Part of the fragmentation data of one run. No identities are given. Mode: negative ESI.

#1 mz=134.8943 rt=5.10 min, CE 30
134.866|2.0,134.894|100.0,134.921|0.8

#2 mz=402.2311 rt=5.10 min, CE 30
63.962|0.6,79.957|1.0,80.965|0.5,322.252|0.7,402.230|100.0

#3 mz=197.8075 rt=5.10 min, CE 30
160.842|25.1,162.839|65.9,197.808|100.0

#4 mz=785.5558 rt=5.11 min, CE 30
313.237|47.1,471.310|100.0,472.314|8.0

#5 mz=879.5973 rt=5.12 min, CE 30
407.279|14.3,471.310|100.0,472.314|7.4

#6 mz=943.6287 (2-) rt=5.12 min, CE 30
471.310|100.0,472.313|8.1

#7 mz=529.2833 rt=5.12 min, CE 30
96.960|0.7,529.281|100.0

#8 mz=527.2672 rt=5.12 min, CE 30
96.960|1.5,116.928|0.6,152.996|2.4,153.999|0.6,155.000|0.9,439.272|0.9,483.277|3.6,527.266|100.0

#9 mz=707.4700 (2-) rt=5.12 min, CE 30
471.310|100.0,472.313|28.4

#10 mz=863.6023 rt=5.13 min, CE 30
391.284|6.4,471.310|100.0,472.313|6.3

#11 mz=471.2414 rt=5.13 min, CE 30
427.322|18.5,471.240|100.0

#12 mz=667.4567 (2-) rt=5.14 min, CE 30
471.310|100.0,472.314|23.7

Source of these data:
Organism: Mus musculus
MS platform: Thermo Orbitrap Exploris 120
Run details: material: ileal contents; dose: 24 mg/kg; treatment: sodium fluoride (gavage); time: 8 weeks; strain: C57BL/6J; extract: 80% methanol-water
Project: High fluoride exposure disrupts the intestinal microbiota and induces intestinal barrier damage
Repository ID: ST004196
